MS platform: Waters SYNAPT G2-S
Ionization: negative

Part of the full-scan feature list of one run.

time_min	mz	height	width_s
12.66	667.526	3.3e2	9
12.66	829.585	3.0e2	13
12.66	816.554	2.9e2	17
12.66	893.482	2.8e2	26
12.66	726.542	2.8e2	13
12.66	749.576	2.5e2	11
12.67	762.571	7.7e2	8
12.67	600.520	7.4e2	7
12.67	769.501	7.0e2	9
12.67	716.566	6.0e2	6
12.67	874.478	4.3e2	16
12.67	787.498	3.9e2	9
12.67	844.496	3.2e2	9
12.67	720.463	2.9e2	10
12.67	876.472	2.5e2	9
12.67	896.560	2.4e2	30
12.69	846.553	6.4e2	8
12.69	789.544	5.0e2	10
12.69	744.503	3.0e2	14
12.69	694.635	2.9e2	16
12.69	850.446	2.8e2	7
12.69	601.203	2.6e2	20
12.69	791.487	2.5e2	18
12.71	730.537	3.9e2	10
12.71	819.522	3.7e2	10
12.71	575.428	3.3e2	16
12.71	816.537	3.3e2	9
12.71	828.564	2.8e2	26
12.71	833.586	2.7e2	17
12.71	728.523	2.6e2	21
12.73	776.552	1.7e3	44
12.73	778.535	5.0e2	9
12.73	824.433	4.8e2	9
12.73	873.546	3.6e2	16
12.73	862.659	3.5e2	24
12.73	814.549	2.9e2	10
12.73	820.573	2.9e2	25
12.73	650.462	2.9e2	18
12.74	423.420	1.2e3	19
12.74	835.529	6.3e2	17
12.74	794.556	5.9e2	17
12.74	718.524	5.7e2	11
12.74	796.518	3.9e2	23
12.74	844.508	3.6e2	16
12.74	825.450	3.3e2	26
12.74	756.507	3.0e2	7
12.74	846.459	2.8e2	14
12.74	848.542	2.7e2	11
12.74	809.543	2.5e2	7
12.76	910.579	5.4e2	27
12.76	681.409	4.8e2	10
12.76	497.327	2.5e2	19
12.76	870.478	2.4e2	7
12.78	777.538	5.6e2	11
12.78	874.466	4.9e2	12
12.78	802.551	3.4e2	14
12.78	781.486	3.3e2	14
12.78	807.502	2.8e2	30
12.78	237.035	2.5e2	11
12.79	424.423	4.9e2	12
12.79	847.562	3.2e2	14
12.79	801.540	2.6e2	12
12.81	341.004	7.2e2	26
12.81	817.493	5.6e2	8
12.81	407.391	3.3e2	7
12.81	758.602	2.9e2	18
12.84	884.563	1.3e3	22
12.84	891.465	1.0e3	39
12.84	719.462	6.1e2	34
12.84	453.394	5.9e2	9
12.84	788.548	5.5e2	14
12.84	443.246	5.0e2	7
12.84	834.530	4.9e2	15
12.84	726.532	4.5e2	11
12.84	641.416	4.4e2	9
12.84	862.428	3.8e2	6
12.84	828.502	3.4e2	21
12.84	911.580	3.4e2	10
12.84	930.600	3.1e2	32
12.84	928.597	3.0e2	13
12.84	863.448	2.8e2	9
12.84	806.542	2.7e2	8
12.84	793.501	2.7e2	12
12.84	677.479	2.5e2	32
12.86	465.306	7.2e2	10
12.86	585.329	6.0e2	12
12.86	746.564	3.9e2	17
12.86	836.447	2.8e2	11
12.86	679.455	2.6e2	10
12.86	721.472	2.6e2	8
12.86	239.067	2.5e2	14
12.87	719.481	5.3e2	28
12.87	856.604	3.4e2	9
12.87	905.586	2.7e2	21
12.87	701.519	2.6e2	21
12.89	776.522	6.5e2	39
12.89	846.521	5.4e2	15
12.89	688.494	2.9e2	8
12.89	321.209	2.7e2	11
12.89	714.555	2.6e2	8
